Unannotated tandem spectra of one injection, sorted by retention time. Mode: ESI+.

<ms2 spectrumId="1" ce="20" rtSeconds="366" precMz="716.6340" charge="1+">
<peak_mz>57.0344 59.0500 63.9449 73.0294 87.0447 89.0604 96.0466 101.0602 101.0968 115.0756 117.0915 124.0812 131.0880 133.0860 161.1173 175.1327 177.1119 184.0738 190.1200 233.1753 290.0989 575.5031</peak_mz>
<h>8 62 7 9 7 11 5 76 6 13 36 7 6 14 7 23 10 17 7 10 6 100</h>
</ms2>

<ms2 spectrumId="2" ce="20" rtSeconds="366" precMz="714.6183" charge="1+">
<peak_mz>50.0150 57.0345 59.0500 86.9842 87.0448 101.0601 115.0758 117.0913 157.1226 175.1331 184.0734 233.1749 295.1881 508.3206 562.1274</peak_mz>
<h>8 16 100 8 15 9 19 50 15 36 29 26 10 9 9</h>
</ms2>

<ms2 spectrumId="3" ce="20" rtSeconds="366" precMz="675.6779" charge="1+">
<peak_mz>57.0344 59.0501 60.0534 71.0776 87.0447 99.0811 101.0966 108.0861 115.0757 117.0914 118.0948 137.1063 157.1226 166.1271 175.1330 176.1359 184.0736 233.1747 234.1791 291.2167 349.2579 407.2996</peak_mz>
<h>17 100 3 18 9 8 11 10 21 58 3 5 5 5 37 3 10 27 3 10 3 4</h>
</ms2>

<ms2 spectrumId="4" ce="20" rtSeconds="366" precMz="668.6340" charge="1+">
<peak_mz>57.0345 59.0500 60.0535 60.0566 87.0448 99.0812 101.0965 108.0863 115.0759 117.0913 133.0862 159.1385 175.1324 199.1323 215.1276 233.1747 240.1103 283.2634 291.2192 311.2943 355.2841 369.2989</peak_mz>
<h>17 100 5 11 14 9 11 7 22 43 6 5 31 13 8 22 26 42 6 35 6 5</h>
</ms2>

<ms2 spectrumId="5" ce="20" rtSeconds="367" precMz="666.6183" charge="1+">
<peak_mz>57.0344 59.0501 60.0566 60.0816 87.0448 101.0963 115.0759 115.0869 117.0913 157.1226 175.1331 233.1743 351.3012 352.3039 369.3121 370.3141 452.4103 466.3889 542.4913 553.3390 554.3375 610.3951</peak_mz>
<h>15 100 51 8 9 9 23 25 71 7 39 19 14 15 12 11 9 12 16 8 14 11</h>
</ms2>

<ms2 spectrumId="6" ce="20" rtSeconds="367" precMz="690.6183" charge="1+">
<peak_mz>57.0345 59.0501 73.0291 87.0447 89.0603 99.0808 101.0965 108.0862 115.0756 117.0914 133.0857 137.1065 157.1221 171.1380 175.1329 184.0733 185.0765 233.1742 291.2159 391.2586 549.4869 575.4981</peak_mz>
<h>22 100 5 11 6 8 8 10 23 54 5 5 5 5 33 43 5 29 7 4 12 5</h>
</ms2>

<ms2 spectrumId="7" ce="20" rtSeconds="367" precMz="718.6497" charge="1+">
<peak_mz>57.0344 59.0500 60.0535 87.0447 99.0808 101.0967 108.0861 115.0757 117.0913 118.0944 137.1066 157.1225 159.1380 166.1276 175.1329 184.0733 195.1496 233.1748 234.1779 291.2167 407.3013 577.5118</peak_mz>
<h>18 100 4 12 10 11 7 21 53 5 6 9 4 5 38 45 4 24 4 8 3 9</h>
</ms2>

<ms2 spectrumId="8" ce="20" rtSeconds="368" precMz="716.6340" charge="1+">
<peak_mz>57.0344 59.0501 63.9421 63.9450 67.9712 73.0293 74.9263 89.0602 101.0602 103.0761 115.0758 117.0913 131.0887 133.0860 175.1334 177.1132 184.0734 233.1747 305.6762 407.2952 575.5032 622.0205</peak_mz>
<h>3 32 3 5 2 2 2 8 32 4 4 20 3 7 8 4 10 6 3 2 100 3</h>
</ms2>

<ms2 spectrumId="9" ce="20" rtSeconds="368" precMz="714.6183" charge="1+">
<peak_mz>57.0343 59.0500 91.9483 101.0601 115.0758 117.0915 130.0460 157.1218 175.1331 184.0737 233.1752 249.1846 302.1983 303.0450 347.0940 412.0320 440.3820</peak_mz>
<h>18 100 10 16 23 59 11 14 42 32 17 11 10 11 10 11 17</h>
</ms2>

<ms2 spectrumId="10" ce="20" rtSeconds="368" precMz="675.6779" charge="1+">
<peak_mz>57.0344 59.0500 60.0535 87.0447 99.0810 101.0966 108.0860 115.0757 117.0913 118.0946 137.1068 157.1225 166.1277 175.1329 184.0731 195.1487 204.1543 224.1704 233.1747 234.1788 262.1977 291.2171</peak_mz>
<h>19 100 4 10 8 11 9 16 55 3 6 6 7 31 14 4 4 3 26 3 3 10</h>
</ms2>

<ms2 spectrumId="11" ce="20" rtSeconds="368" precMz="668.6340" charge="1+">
<peak_mz>57.0344 59.0500 60.0566 71.0746 71.0792 71.0822 87.0448 99.0810 101.0964 108.0862 115.0758 117.0913 175.1326 199.1336 215.1271 233.1747 240.1110 283.2627 291.2158 311.2588 311.2930 395.3156</peak_mz>
<h>15 100 8 38 58 11 15 12 10 17 18 53 31 22 10 23 14 35 8 8 44 7</h>
</ms2>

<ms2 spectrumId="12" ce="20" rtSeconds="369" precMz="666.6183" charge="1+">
<peak_mz>57.0345 59.0501 60.0537 60.0566 70.0659 87.0450 101.0969 115.0759 115.0870 117.0914 118.0949 133.0861 175.1329 233.1746 351.3006 352.3051 369.3111 370.3151 466.3887 542.4926 610.3981 648.5767</peak_mz>
<h>12 100 9 27 10 6 6 14 43 70 8 6 34 17 25 28 17 21 11 9 10 6</h>
</ms2>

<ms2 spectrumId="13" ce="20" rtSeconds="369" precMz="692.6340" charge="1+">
<peak_mz>57.0344 59.0500 86.0970 87.0447 99.0810 101.0965 108.0862 115.0757 115.0870 117.0913 137.1068 157.1225 166.1280 175.1329 195.1483 233.1745 291.2169 349.2594 377.3167 378.3219 396.3314 407.2999</peak_mz>
<h>18 100 4 9 8 10 11 20 8 56 4 7 6 38 4 27 8 4 4 7 5 4</h>
</ms2>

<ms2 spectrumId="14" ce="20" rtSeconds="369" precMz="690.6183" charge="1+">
<peak_mz>57.0344 59.0501 60.0535 87.0447 89.0605 99.0811 101.0962 108.0861 115.0756 117.0914 157.1223 171.1385 175.1329 184.0733 185.0770 233.1755 291.2175 339.2888 349.2581 394.3506 549.4924 655.5076</peak_mz>
<h>21 100 5 10 6 8 7 9 19 53 7 7 36 43 6 26 9 8 5 6 17 7</h>
</ms2>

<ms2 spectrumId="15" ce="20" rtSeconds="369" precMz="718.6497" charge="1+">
<peak_mz>57.0344 59.0501 87.0448 99.0809 101.0965 108.0865 115.0758 117.0914 118.0950 133.0860 137.1070 157.1222 166.1272 175.1329 176.1363 184.0734 233.1746 262.1955 291.2172 349.2582 407.3013 577.5162</peak_mz>
<h>22 100 14 10 13 11 19 56 3 3 4 7 3 37 4 51 23 3 7 3 5 19</h>
</ms2>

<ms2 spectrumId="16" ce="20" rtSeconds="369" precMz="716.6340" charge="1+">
<peak_mz>57.0345 59.0500 63.9453 87.0446 89.0603 99.0807 101.0602 101.0964 103.0759 108.9622 115.0755 117.0914 133.0857 146.0938 175.1171 175.1327 176.1377 177.1124 184.0735 233.1750 291.2159 575.5034</peak_mz>
<h>3 33 5 5 5 3 24 3 3 2 4 15 8 2 2 7 2 4 5 6 3 100</h>
</ms2>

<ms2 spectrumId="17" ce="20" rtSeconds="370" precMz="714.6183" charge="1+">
<peak_mz>57.0343 59.0500 87.0447 95.0851 99.0810 101.0604 101.0964 108.0869 115.0756 116.1025 117.0913 133.0860 141.8530 154.1472 166.1276 175.1332 184.0735 233.1747</peak_mz>
<h>13 100 11 8 11 7 13 11 19 7 58 9 8 8 7 31 45 38</h>
</ms2>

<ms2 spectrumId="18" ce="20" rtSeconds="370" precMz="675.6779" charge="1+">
<peak_mz>57.0344 59.0500 60.0535 87.0446 99.0807 101.0967 108.0861 115.0756 117.0913 118.0949 137.1067 146.1125 157.1225 166.1279 175.1329 176.1352 184.0731 233.1746 234.1777 262.1945 291.2164 379.3317</peak_mz>
<h>14 100 3 11 11 10 13 16 58 5 5 2 7 3 33 2 17 25 3 2 7 3</h>
</ms2>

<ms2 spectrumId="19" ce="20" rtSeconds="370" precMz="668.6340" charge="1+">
<peak_mz>57.0344 59.0501 60.0567 87.0447 99.0811 101.0968 108.0861 115.0754 117.0913 133.0863 157.1223 175.1327 199.1320 215.1276 233.1749 240.1121 283.2634 311.2957 369.3019 408.0873 409.3353 473.1681</peak_mz>
<h>14 100 6 11 15 8 6 10 44 7 8 32 12 13 16 12 33 37 8 7 7 6</h>
</ms2>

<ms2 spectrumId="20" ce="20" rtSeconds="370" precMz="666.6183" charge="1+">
<peak_mz>57.0346 59.0501 60.0565 71.0726 71.0776 99.0810 101.0964 115.0759 115.0869 117.0913 175.1329 233.1753 313.2734 351.2997 352.3052 369.3119 370.3132 466.3914 542.4926 554.3387 610.4028 631.4887</peak_mz>
<h>12 100 14 9 74 10 7 16 37 61 34 15 8 23 32 18 24 12 9 10 10 9</h>
</ms2>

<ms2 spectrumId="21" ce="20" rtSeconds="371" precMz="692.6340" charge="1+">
<peak_mz>57.0344 59.0501 60.0533 87.0447 99.0809 101.0966 108.0862 115.0757 115.0872 117.0914 137.1067 157.1225 166.1274 175.1331 233.1746 234.1783 291.2170 349.2587 377.3157 378.3217 396.3321 551.5034</peak_mz>
<h>17 100 4 11 9 8 12 17 8 55 4 6 5 34 27 4 9 5 4 5 5 5</h>
</ms2>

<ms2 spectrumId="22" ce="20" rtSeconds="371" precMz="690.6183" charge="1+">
<peak_mz>57.0345 59.0500 87.0447 99.0808 101.0965 108.0863 115.0757 117.0913 133.0861 157.1224 166.1279 171.1381 175.1330 184.0734 185.0766 233.1745 291.2170 339.2897 391.2608 549.4888 637.4902 655.5103</peak_mz>
<h>14 100 12 8 7 9 20 52 5 6 6 10 27 34 7 25 6 11 9 27 6 15</h>
</ms2>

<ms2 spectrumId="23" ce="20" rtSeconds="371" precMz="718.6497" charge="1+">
<peak_mz>57.0344 59.0501 87.0447 99.0810 101.0964 108.0861 115.0757 116.0791 117.0914 137.1066 157.1222 166.1276 175.1330 184.0735 185.0774 195.1483 204.1541 233.1746 291.2175 349.2577 407.2983 577.5152</peak_mz>
<h>18 100 12 10 10 9 24 3 53 6 10 6 32 51 3 4 3 25 6 4 3 27</h>
</ms2>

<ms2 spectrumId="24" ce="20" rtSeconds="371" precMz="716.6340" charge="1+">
<peak_mz>57.0344 59.0500 63.9453 73.0291 87.0446 89.0603 101.0602 101.0965 103.0763 108.0862 115.0754 117.0914 133.0864 157.1222 175.1325 177.1116 184.0728 185.0791 204.1547 217.1429 233.1748 575.5036</peak_mz>
<h>5 35 5 2 7 6 24 4 2 2 3 23 5 2 12 3 6 3 2 2 7 100</h>
</ms2>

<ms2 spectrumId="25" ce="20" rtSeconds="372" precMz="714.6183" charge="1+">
<peak_mz>57.0344 59.0500 89.0603 99.0809 101.0597 101.0963 108.0858 115.0757 117.0914 139.8542 157.1216 175.1330 184.0733 224.1692 233.1748 463.8322 513.7993 554.7585</peak_mz>
<h>24 100 9 19 10 17 15 28 67 7 12 29 33 10 32 8 8 9</h>
</ms2>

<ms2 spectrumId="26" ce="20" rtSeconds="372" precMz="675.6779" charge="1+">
<peak_mz>57.0343 59.0500 60.0533 87.0448 89.0605 99.0810 101.0965 108.0862 115.0756 117.0913 118.0946 133.0860 157.1223 166.1273 175.1329 184.0730 195.1484 204.1536 233.1745 234.1789 291.2166 379.3323</peak_mz>
<h>13 100 3 10 4 8 10 11 17 59 5 4 6 5 32 21 3 3 22 3 6 3</h>
</ms2>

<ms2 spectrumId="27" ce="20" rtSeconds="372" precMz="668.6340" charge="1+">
<peak_mz>57.0343 59.0500 60.0565 87.0446 99.0810 99.9265 107.0540 115.0756 115.0878 117.0914 150.0162 166.1276 175.1327 199.1336 206.7824 215.1272 233.1746 283.2623 311.2937 375.9178 604.9076 633.5058</peak_mz>
<h>14 100 7 12 9 6 7 10 6 33 7 7 37 18 6 10 16 38 32 7 7 10</h>
</ms2>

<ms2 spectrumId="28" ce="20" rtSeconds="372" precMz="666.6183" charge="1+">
<peak_mz>57.0344 59.0500 60.0536 87.0447 115.0752 115.0869 117.0913 118.0947 175.1326 233.1754 313.2725 351.2994 352.3053 369.3117 370.3150 452.4067 466.3912 551.5039 553.3357 554.3388 610.4011 631.4906</peak_mz>
<h>8 100 8 9 17 33 55 8 27 19 8 23 19 15 14 7 10 8 8 15 12 10</h>
</ms2>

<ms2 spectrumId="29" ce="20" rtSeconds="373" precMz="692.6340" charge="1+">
<peak_mz>57.0344 59.0501 71.0786 87.0447 99.0810 101.0965 108.0861 115.0757 115.0870 117.0914 137.1067 157.1224 166.1276 175.1330 233.1747 291.2164 349.2591 377.3174 378.3190 395.3268 396.3324 551.5031</peak_mz>
<h>22 100 14 11 9 12 8 17 10 53 6 6 4 36 27 7 5 6 6 5 5 6</h>
</ms2>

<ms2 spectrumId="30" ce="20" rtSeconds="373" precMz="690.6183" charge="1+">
<peak_mz>57.0343 59.0500 87.0447 99.0810 101.0967 108.0862 115.0757 117.0911 133.0860 157.1226 171.1383 175.1329 176.1370 184.0734 233.1754 339.2901 373.2515 391.2606 549.4873 575.5050 637.5026 655.5042</peak_mz>
<h>16 100 10 7 7 9 20 46 6 7 8 31 7 37 24 21 7 11 52 6 6 24</h>
</ms2>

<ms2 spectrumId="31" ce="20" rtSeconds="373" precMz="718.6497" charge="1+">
<peak_mz>57.0344 59.0500 60.0535 87.0447 99.0810 101.0966 108.0861 115.0757 117.0913 137.1071 157.1227 159.1382 166.1279 175.1330 176.1365 184.0733 204.1539 233.1746 291.2163 349.2596 407.2987 577.5182</peak_mz>
<h>20 100 5 10 11 9 7 22 51 3 7 3 5 32 4 49 3 24 9 4 4 38</h>
</ms2>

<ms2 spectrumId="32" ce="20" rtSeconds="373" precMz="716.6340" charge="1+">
<peak_mz>57.0345 59.0500 63.9452 81.0704 87.0445 89.0604 99.0808 101.0603 101.0964 108.0861 115.0757 117.0913 133.0860 157.1223 166.1276 175.1331 177.1119 184.0731 204.1539 233.1754 291.2161 575.5034</peak_mz>
<h>7 51 5 3 8 6 4 22 5 3 12 28 6 3 4 16 5 5 3 11 4 100</h>
</ms2>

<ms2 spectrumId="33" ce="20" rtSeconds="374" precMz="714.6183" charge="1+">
<peak_mz>57.0343 59.0500 87.0447 93.0664 99.0812 101.0602 103.9012 108.0864 115.0757 117.0913 124.9661 157.1228 175.1331 184.0730 204.1550 233.1756 285.2928 294.0476 349.2598 401.2437</peak_mz>
<h>14 100 9 5 14 8 5 8 19 67 6 11 31 30 9 34 7 6 6 6</h>
</ms2>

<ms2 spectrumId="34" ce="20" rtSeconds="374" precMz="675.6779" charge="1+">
<peak_mz>57.0344 59.0500 87.0447 99.0809 101.0967 108.0862 115.0679 115.0754 115.0874 117.0912 118.0949 137.1069 166.1279 175.1331 184.0738 204.1543 221.1378 233.1748 234.1781 291.2169 379.3324 407.3017</peak_mz>
<h>14 100 7 10 8 7 3 19 4 56 7 6 3 32 28 4 4 26 4 9 4 5</h>
</ms2>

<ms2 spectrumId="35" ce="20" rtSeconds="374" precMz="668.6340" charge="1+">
<peak_mz>57.0344 59.0500 71.0379 87.0446 99.0812 108.0862 115.0755 117.0913 157.1218 175.1329 199.1328 215.1277 233.0418 233.1745 283.2635 291.2167 311.2935 336.7706 409.3300 543.1778 661.1880</peak_mz>
<h>19 100 10 26 12 14 22 61 10 32 26 18 9 28 40 11 48 10 11 12 11</h>
</ms2>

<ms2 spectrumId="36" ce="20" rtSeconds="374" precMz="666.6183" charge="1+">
<peak_mz>57.0344 59.0500 70.0659 89.0603 99.0810 115.0757 115.0869 116.0897 117.0914 124.0809 175.1327 233.1742 351.2998 352.3052 369.3099 370.3156 466.3839 542.4932 553.3372 554.3361 610.4000 631.4874</peak_mz>
<h>17 100 8 11 8 17 42 8 67 7 31 23 21 26 14 21 11 14 13 14 18 9</h>
</ms2>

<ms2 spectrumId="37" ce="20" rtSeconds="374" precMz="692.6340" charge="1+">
<peak_mz>57.0344 59.0500 87.0447 99.0811 101.0966 108.0862 115.0759 115.0870 117.0914 133.0861 157.1224 166.1278 175.1329 233.1747 234.1784 291.2164 377.3177 378.3205 395.3261 396.3318 551.5013 657.5007</peak_mz>
<h>17 100 12 8 8 11 18 13 50 5 7 4 31 24 5 7 9 9 5 8 15 5</h>
</ms2>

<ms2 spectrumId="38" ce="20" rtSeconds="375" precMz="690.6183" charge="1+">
<peak_mz>57.0345 59.0500 71.0745 71.0792 71.0822 87.0446 99.0809 108.0859 115.0755 117.0914 133.0862 157.1223 171.1381 175.1326 184.0735 233.1752 339.2885 391.2597 549.4878 575.5017 637.4957 655.5049</peak_mz>
<h>20 100 15 32 10 11 7 8 18 46 5 7 8 27 39 21 27 18 81 12 8 26</h>
</ms2>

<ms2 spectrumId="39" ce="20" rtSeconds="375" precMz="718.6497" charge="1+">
<peak_mz>57.0344 59.0501 60.0535 87.0447 99.0811 101.0966 108.0862 115.0757 117.0913 118.0946 137.1066 157.1219 159.1379 175.1330 184.0733 185.0767 224.1692 233.1752 234.1785 291.2176 349.2590 577.5180</peak_mz>
<h>20 100 4 9 9 8 9 23 49 3 4 7 4 33 49 4 3 23 4 6 3 45</h>
</ms2>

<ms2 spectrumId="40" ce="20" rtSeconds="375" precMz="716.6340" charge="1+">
<peak_mz>57.0344 59.0500 63.9419 63.9453 87.0447 89.0606 99.0811 101.0601 101.0965 108.0861 115.0757 117.0914 133.0859 157.1220 175.1330 184.0736 195.1488 233.1749 291.2170 349.2561 465.3370 575.5034</peak_mz>
<h>10 60 3 4 4 5 5 21 7 9 11 38 5 4 23 6 2 18 6 4 2 100</h>
</ms2>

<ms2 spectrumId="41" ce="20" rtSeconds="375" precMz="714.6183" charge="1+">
<peak_mz>57.0345 59.0500 64.0851 79.0290 87.0446 99.0811 101.0968 108.0861 115.0758 117.0914 133.0857 137.1075 157.1228 175.1333 176.1381 184.0730 233.1745 291.2165 327.1077 470.8871 548.2288</peak_mz>
<h>16 100 4 4 11 8 6 12 19 54 6 8 6 25 4 21 23 5 4 5 5</h>
</ms2>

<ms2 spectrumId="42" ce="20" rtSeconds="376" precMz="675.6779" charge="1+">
<peak_mz>57.0344 59.0501 87.0446 89.0603 99.0809 101.0964 108.0862 115.0757 117.0912 118.0944 133.0855 137.1069 157.1219 166.1275 175.1330 184.0736 227.2006 228.9023 233.1748 291.2148 379.3333 394.3509</peak_mz>
<h>18 100 14 4 11 11 6 27 72 9 6 6 7 7 47 42 5 4 27 9 5 4</h>
</ms2>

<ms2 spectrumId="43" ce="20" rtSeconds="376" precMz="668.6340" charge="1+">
<peak_mz>57.0344 59.0501 87.0446 99.0811 100.8558 101.0970 115.0758 117.0911 133.0859 148.0835 175.1326 199.1326 215.1288 233.1746 269.6989 283.2626 311.2950 338.3305 563.4959</peak_mz>
<h>19 100 18 16 8 7 30 51 9 7 27 21 9 25 8 59 57 10 10</h>
</ms2>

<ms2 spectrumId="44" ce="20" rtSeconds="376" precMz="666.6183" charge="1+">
<peak_mz>57.0344 59.0501 60.0534 87.0447 101.0967 115.0759 115.0869 117.0912 118.0947 175.1330 233.1752 351.3002 352.3044 369.3131 370.3144 466.3894 497.2698 551.5048 553.3391 554.3395 610.4008 631.4877</peak_mz>
<h>13 100 7 9 9 12 29 58 8 32 15 14 27 9 15 9 11 13 13 19 21 10</h>
</ms2>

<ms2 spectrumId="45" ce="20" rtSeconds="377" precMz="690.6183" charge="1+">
<peak_mz>57.0345 59.0500 87.0447 99.0809 115.0756 117.0914 133.0860 171.1379 175.1328 184.0734 233.1741 263.2357 291.2174 339.2898 373.2499 391.2591 393.3475 549.4875 575.5033 601.5197 637.4946 655.5069</peak_mz>
<h>15 86 13 9 17 45 8 12 39 38 17 8 8 36 13 22 8 100 13 10 16 52</h>
</ms2>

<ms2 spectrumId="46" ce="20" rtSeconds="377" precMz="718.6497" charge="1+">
<peak_mz>57.0344 59.0501 60.0535 71.0757 71.0802 87.0446 99.0810 101.0964 108.0863 115.0758 117.0914 118.0950 137.1069 157.1228 166.1281 175.1331 184.0734 185.0768 233.1747 234.1784 291.2165 577.5182</peak_mz>
<h>19 100 4 17 8 11 10 9 9 21 50 5 4 7 6 32 53 5 20 4 6 57</h>
</ms2>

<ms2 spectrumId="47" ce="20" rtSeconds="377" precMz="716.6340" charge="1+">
<peak_mz>57.0344 59.0500 63.9451 73.0293 87.0448 89.0605 99.0811 101.0602 101.0967 108.0861 115.0757 117.0913 131.0885 133.0860 157.1225 175.1329 177.1126 184.0736 204.1540 233.1745 291.2167 575.5033</peak_mz>
<h>11 59 3 4 5 5 7 18 5 5 13 30 3 5 4 22 4 4 3 17 7 100</h>
</ms2>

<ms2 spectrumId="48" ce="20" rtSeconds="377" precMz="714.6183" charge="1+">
<peak_mz>57.0344 59.0500 60.0568 87.0449 99.0815 101.0602 101.0967 115.0757 117.0913 157.1221 161.1311 175.1332 179.8145 184.0739 184.0875 233.1750 281.0514 291.2187 318.2800 407.3005</peak_mz>
<h>17 100 4 13 7 11 10 17 60 10 5 26 4 24 5 26 5 7 5 8</h>
</ms2>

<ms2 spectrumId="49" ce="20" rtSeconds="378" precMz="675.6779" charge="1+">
<peak_mz>57.0344 59.0500 83.0497 87.0446 99.0808 101.0965 108.0863 115.0756 117.0914 118.0948 133.0861 157.1223 163.1117 175.1330 176.1359 184.0732 233.1745 291.2162 349.2580 379.3299 407.2989 657.5046</peak_mz>
<h>13 100 5 10 9 7 6 14 69 5 4 7 6 41 6 33 26 6 4 4 4 3</h>
</ms2>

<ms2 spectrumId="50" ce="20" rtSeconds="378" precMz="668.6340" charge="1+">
<peak_mz>57.0344 59.0500 60.0535 87.0444 99.0810 101.0964 115.0757 117.0914 133.0865 175.1332 193.1433 199.1329 215.1270 233.1749 283.2632 291.2171 311.2944 339.2928 369.3020 468.4049 481.9296 633.5081</peak_mz>
<h>15 74 7 15 8 11 12 35 7 30 7 22 10 18 100 9 91 7 10 8 6 10</h>
</ms2>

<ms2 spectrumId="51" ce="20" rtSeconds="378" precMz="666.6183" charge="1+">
<peak_mz>59.0500 87.0447 89.0604 115.0756 115.0869 117.0913 175.1330 233.1744 351.3014 352.3019 365.2305 369.3116 370.3146 452.4087 466.3893 497.2704 498.2754 551.5017 553.3382 554.3391 609.3971 610.4003</peak_mz>
<h>100 8 8 15 14 63 35 21 12 10 10 9 10 8 10 19 16 12 25 49 12 63</h>
</ms2>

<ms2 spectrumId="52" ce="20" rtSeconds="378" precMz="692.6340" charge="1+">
<peak_mz>57.0344 59.0501 73.0290 87.0449 89.0603 99.0811 101.0965 108.0862 115.0758 115.0871 117.0913 133.0862 175.1331 184.0733 233.1743 291.2165 377.3181 378.3190 395.3273 396.3303 551.5005 657.5097</peak_mz>
<h>18 100 10 16 7 8 9 7 16 24 52 8 35 7 22 8 16 16 11 12 25 13</h>
</ms2>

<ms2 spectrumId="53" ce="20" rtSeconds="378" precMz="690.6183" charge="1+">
<peak_mz>57.0344 59.0501 87.0447 99.0811 101.0965 115.0758 117.0914 133.0863 137.1066 171.1381 175.1328 184.0736 233.1753 291.2167 339.2892 373.2502 391.2592 549.4865 575.5055 601.5173 637.4949 655.5068</peak_mz>
<h>16 100 14 7 10 19 42 7 8 10 33 32 23 10 41 8 21 80 8 10 8 52</h>
</ms2>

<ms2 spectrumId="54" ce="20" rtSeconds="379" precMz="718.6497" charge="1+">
<peak_mz>57.0344 59.0501 87.0446 99.0811 101.0965 108.0862 115.0756 117.0913 118.0944 137.1067 157.1225 159.1378 166.1273 175.1328 184.0735 185.0768 233.1746 234.1784 262.1952 291.2165 349.2585 577.5186</peak_mz>
<h>19 100 7 11 9 6 20 47 5 6 6 3 4 30 55 5 23 3 5 7 4 53</h>
</ms2>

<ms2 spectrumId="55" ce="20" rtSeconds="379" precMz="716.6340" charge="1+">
<peak_mz>57.0345 59.0500 63.9417 63.9453 71.0760 71.0803 71.0828 87.0448 89.0603 99.0813 101.0602 108.0862 115.0757 117.0913 133.0861 157.1224 175.1330 184.0732 204.1547 233.1751 291.2157 575.5034</peak_mz>
<h>8 59 3 5 22 8 5 8 4 3 26 6 13 37 7 5 26 4 4 22 4 100</h>
</ms2>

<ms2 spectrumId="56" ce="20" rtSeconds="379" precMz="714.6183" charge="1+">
<peak_mz>57.0344 59.0500 70.9604 87.0447 89.0604 99.0808 101.0601 101.0966 108.0863 115.0757 117.0913 157.1226 166.1274 175.1327 176.1362 184.0737 233.1747 262.1963 288.8524 291.2119 551.4643 568.2697</peak_mz>
<h>18 100 4 8 9 10 11 13 7 20 49 7 6 32 5 19 30 7 5 6 5 6</h>
</ms2>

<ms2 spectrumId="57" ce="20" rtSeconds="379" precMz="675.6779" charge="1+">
<peak_mz>57.0344 59.0501 73.0292 77.9209 87.0447 99.0808 101.0963 108.0862 115.0757 117.0914 118.0944 157.1224 163.1119 175.1330 176.1359 177.1121 184.0735 233.1746 291.2155 296.0645 379.3319 407.3018</peak_mz>
<h>11 100 4 4 8 9 10 11 19 74 6 6 9 38 5 4 22 25 5 4 5 4</h>
</ms2>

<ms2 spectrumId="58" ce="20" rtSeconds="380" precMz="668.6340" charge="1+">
<peak_mz>57.0345 59.0500 87.0447 99.0811 101.0967 115.0755 117.0914 175.1327 199.1326 215.1277 233.1745 283.2630 300.3723 311.2941 369.3014 438.9038 563.5004</peak_mz>
<h>5 52 6 9 6 16 32 18 19 12 17 89 6 100 12 5 7</h>
</ms2>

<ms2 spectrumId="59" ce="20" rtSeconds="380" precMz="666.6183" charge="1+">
<peak_mz>57.0344 59.0501 60.0535 87.0446 101.0968 115.0758 115.0868 117.0913 175.1330 233.1749 351.2979 352.3034 365.2341 466.3883 496.2698 497.2716 498.2749 552.3326 553.3354 554.3378 609.3948 610.4007</peak_mz>
<h>12 100 7 9 7 13 8 63 29 25 9 10 9 7 8 32 31 11 51 100 28 88</h>
</ms2>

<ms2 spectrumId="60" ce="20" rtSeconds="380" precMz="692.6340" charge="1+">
<peak_mz>57.0344 59.0501 73.0292 87.0448 99.0810 101.0967 108.0863 115.0757 115.0870 117.0915 133.0859 166.1282 175.1333 184.0742 233.1745 291.2161 377.3151 378.3184 395.3248 396.3308 551.5029 657.5059</peak_mz>
<h>18 100 9 13 11 11 10 14 22 48 8 7 28 8 27 8 11 17 7 16 23 11</h>
</ms2>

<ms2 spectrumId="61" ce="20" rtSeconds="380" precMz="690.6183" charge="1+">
<peak_mz>57.0345 59.0501 87.0449 89.0604 99.0807 101.0965 108.0863 115.0760 117.0915 129.1019 157.1228 171.1383 175.1329 184.0731 233.1746 339.2894 373.2530 391.2607 549.4879 575.5012 637.4940 655.5045</peak_mz>
<h>13 100 11 9 10 8 11 18 61 8 9 16 26 29 22 30 8 16 69 12 8 36</h>
</ms2>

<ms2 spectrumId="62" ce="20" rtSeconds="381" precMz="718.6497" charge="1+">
<peak_mz>57.0344 59.0501 87.0449 99.0811 101.0967 108.0863 115.0758 117.0914 133.0859 157.1224 159.1382 166.1275 175.1330 176.1360 184.0734 185.0762 195.1485 204.1549 233.1745 262.1965 291.2165 577.5183</peak_mz>
<h>19 100 11 11 11 8 22 52 4 8 4 4 34 3 51 4 4 3 24 5 8 48</h>
</ms2>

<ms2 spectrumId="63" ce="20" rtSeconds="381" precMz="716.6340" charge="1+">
<peak_mz>57.0345 59.0501 63.9422 63.9450 87.0447 89.0603 99.0806 101.0602 101.0968 108.0863 115.0759 117.0912 133.0860 157.1219 166.1285 175.1329 177.1117 184.0730 233.1744 291.2148 349.2590 575.5032</peak_mz>
<h>11 59 3 4 8 6 4 28 7 4 9 35 6 3 3 19 3 5 20 6 4 100</h>
</ms2>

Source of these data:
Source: Homo sapiens
Acquired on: Thermo Q Exactive Plus Orbitrap
Study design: In-depth lipidomics of human subcutaneous and visceral white adipose tissue from lean and obese individuals, building a reference lipidome. Tissue pools by depot and phenotype were analysed with several chromatography and acquisition methods.
Clinical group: obese
Material: adipose tissue
Sample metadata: depot location: Subcutaneous
Dataset: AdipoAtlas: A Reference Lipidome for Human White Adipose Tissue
